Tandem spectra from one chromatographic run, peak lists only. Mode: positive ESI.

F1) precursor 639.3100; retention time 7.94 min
LARGE: 583.251
MEDIUM: 526.186 527.188 582.248 639.314
SMALL: 337.025 338.028 339.029 393.088 394.091 395.093 470.123 471.125 525.182

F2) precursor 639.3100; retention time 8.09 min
LARGE: 583.251
MEDIUM: 526.185 527.188 582.247 639.314
SMALL: 337.026 338.028 393.087 394.090 395.092 471.125

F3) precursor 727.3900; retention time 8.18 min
LARGE: 669.333
MEDIUM: 369.182 613.271 670.339 727.387
SMALL: 123.041 557.205 614.277

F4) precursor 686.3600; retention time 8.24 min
LARGE: 669.453
SMALL: 386.273 395.142 459.320 651.505 668.605

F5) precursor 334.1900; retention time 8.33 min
LARGE: 316.215 317.178
MEDIUM: 99.108 101.085 109.012 113.131 115.146 123.077 131.076 149.139 157.069 167.134 169.133 171.149 215.106 274.194 299.176
SMALL: 125.109 127.104 139.107 141.148 151.190 187.236 201.182 257.262 271.147 298.298 306.251

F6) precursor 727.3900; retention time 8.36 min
LARGE: 669.333
MEDIUM: 123.042 369.181 613.271 727.382
SMALL: 97.867 125.889 170.925 181.084 217.920 232.110 237.113 253.958 276.851 325.213 367.178 395.820 557.214

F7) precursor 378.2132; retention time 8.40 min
LARGE: 319.195
SMALL: 97.065 99.044 101.059 113.060 115.076 123.081 141.092 151.097 318.209 320.199 337.207

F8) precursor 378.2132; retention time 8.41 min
LARGE: 319.227
MEDIUM: 151.089 195.132 333.284 360.238
SMALL: 89.075 99.058 101.056 111.075 113.070 115.061 123.121 133.050 141.036 157.137 177.080 196.203 248.256 272.316 289.253 315.260 318.202 320.281 337.196 343.189 359.336 361.141

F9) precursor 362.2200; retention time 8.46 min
LARGE: 345.133
MEDIUM: 97.041 99.027 101.038 113.150 123.126 302.110 303.234 327.258 344.374
SMALL: 95.087 111.148 115.092 131.998 141.095 151.160 157.034 171.077 180.959 211.234 214.960 232.165 260.118 285.166 299.164 304.216 317.168 343.192

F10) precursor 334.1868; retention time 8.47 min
LARGE: 317.191
MEDIUM: 97.089 99.024 101.070 109.099 111.138 113.051 115.122 149.007 167.121 169.209 171.180 204.171 274.205 299.205 316.252
SMALL: 95.111 123.125 131.032 139.137 141.149 155.157 157.115 185.195 257.230 271.096 289.148 292.229

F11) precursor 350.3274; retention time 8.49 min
LARGE: 171.120
MEDIUM: 115.094 143.089
SMALL: 117.073 133.105 135.084 218.158

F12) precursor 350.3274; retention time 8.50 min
LARGE: 171.095 218.115 350.332
MEDIUM: 332.281 333.236
SMALL: 97.128 115.149 143.085 144.119 156.989 165.189 169.127 250.197 289.257 290.183 291.176 292.138 293.177 304.186 307.224 314.307 315.290

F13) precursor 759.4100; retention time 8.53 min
LARGE: 401.210
MEDIUM: 245.094 701.360
SMALL: 133.087 149.045 184.074 241.063 281.052 283.265 284.268 301.157 371.200 759.402

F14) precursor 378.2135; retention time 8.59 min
LARGE: 99.060 114.959 318.124 319.186 360.338 361.224
MEDIUM: 95.041 97.057 101.055 109.060 111.040 113.103 123.073 137.163 141.056 142.148 151.169 157.129 159.157 171.031 195.100 248.086 290.189 315.256 320.264 333.348 342.293 343.222

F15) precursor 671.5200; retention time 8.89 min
LARGE: 283.264 284.267
MEDIUM: 133.086
SMALL: 177.113 369.184 370.188 371.190 558.211 559.215 614.274 615.278

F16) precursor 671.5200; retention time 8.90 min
LARGE: 653.605 654.379
MEDIUM: 284.315 614.378 615.296
SMALL: 415.389 613.545

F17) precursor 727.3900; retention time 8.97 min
LARGE: 597.431 667.503 669.539 709.593
MEDIUM: 309.168 367.246 369.198 381.261 409.320 425.295 439.178 453.202 467.319 483.365 511.290 525.358 539.396 583.431 595.383 611.424 629.448 639.450 653.455 668.588 683.404 691.421 708.846 710.536

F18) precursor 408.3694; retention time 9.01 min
LARGE: 391.347
MEDIUM: 209.106
SMALL: 389.348 392.001

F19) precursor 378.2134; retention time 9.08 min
LARGE: 360.286 361.177
MEDIUM: 95.127 99.038 101.084 111.089 113.090 115.105 123.100 141.146 142.172 155.165 157.022 159.085 179.223 248.129 318.240 343.192 359.370
SMALL: 109.101 121.127 142.981 171.180 192.769 195.174 247.128 290.332 319.226

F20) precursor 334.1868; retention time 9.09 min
LARGE: 316.285 317.143
MEDIUM: 97.117 99.099 101.015 109.116 111.137 113.100 115.059 123.161 155.145 157.115 167.035 171.163 299.194
SMALL: 125.121 139.093 141.110 183.197 187.215 204.192 243.221 257.255 267.220 274.173 276.038 298.177 306.078

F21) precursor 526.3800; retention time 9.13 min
LARGE: 507.431 508.382
MEDIUM: 184.026 185.045
SMALL: 186.049 506.413 526.372

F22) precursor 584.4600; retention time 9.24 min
LARGE: 283.264 284.268 285.270
MEDIUM: 133.086
SMALL: 177.113 229.143 311.295

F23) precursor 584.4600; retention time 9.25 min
LARGE: 567.441
MEDIUM: 284.298 566.505
SMALL: 283.318 285.283

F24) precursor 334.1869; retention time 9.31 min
LARGE: 317.237
MEDIUM: 101.019 109.039 113.040 115.088 149.161 156.983 169.152 171.075 215.097 299.219 316.258
SMALL: 99.083 111.100 123.162 131.061 141.085 155.140 167.163 187.059 203.220 204.220 257.163 271.171 274.225 290.228 293.010 298.105

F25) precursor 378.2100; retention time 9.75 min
LARGE: 99.003 113.090 157.148 360.263 361.241
MEDIUM: 95.019 101.049 109.115 111.084 115.151 123.100 137.101 141.089 159.022 171.156 183.191 231.139 248.225 271.309 290.196 315.133 318.181 319.316 327.114 333.357 342.289 343.199 359.342

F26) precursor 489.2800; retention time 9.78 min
LARGE: 471.398 472.309
MEDIUM: 359.216 385.299 401.265 415.383 429.247 431.279 443.305 445.341 453.411 454.358 470.477 480.805
SMALL: 255.149 269.224 283.261 285.343 327.327 329.176 345.122 357.149 377.199 389.414 403.381 412.136 417.197 426.372

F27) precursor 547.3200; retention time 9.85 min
LARGE: 529.439 530.357
MEDIUM: 309.357 417.287 459.302 487.258 489.347 503.242 512.355 528.723
SMALL: 264.943 329.322 335.190 357.034 361.198 375.235 389.223 403.316 405.289 415.376 441.306 446.914 460.010 473.406 485.404 488.248 501.388 511.309

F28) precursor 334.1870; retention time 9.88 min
LARGE: 317.174
MEDIUM: 101.102 109.145 111.027 113.088 115.105 149.121 157.047 167.136 169.101 171.164 215.184 257.234 299.115 316.186
SMALL: 79.075 139.121 141.115 203.240 204.149 211.025 225.215 267.243 272.293 274.257 283.172 292.300 298.181

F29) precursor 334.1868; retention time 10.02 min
LARGE: 316.214 317.146
MEDIUM: 97.129 98.983 101.027 109.136 111.148 113.055 115.093 131.016 141.113 166.994 169.037 171.053 215.097 257.204 299.194
SMALL: 95.115 123.034 125.157 127.019 139.088 149.017 151.128 181.226 259.193 298.314 306.205

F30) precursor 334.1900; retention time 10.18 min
LARGE: 316.243 317.210
MEDIUM: 99.107 109.103 111.086 113.029 115.077 141.080 149.128 155.069 157.140 167.167 169.206 171.176 215.184 257.097 271.012 274.167 288.300 299.245
SMALL: 159.101 187.174 204.213 223.084 243.232 292.292 306.229 315.355

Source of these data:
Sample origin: Homo sapiens
Acquired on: LTQ Velos ETD
Preparation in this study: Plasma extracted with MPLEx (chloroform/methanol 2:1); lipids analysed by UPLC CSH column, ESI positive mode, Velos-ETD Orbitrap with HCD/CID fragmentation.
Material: blood plasma
Method: LC-MS/MS lipidomics, positive mode
Data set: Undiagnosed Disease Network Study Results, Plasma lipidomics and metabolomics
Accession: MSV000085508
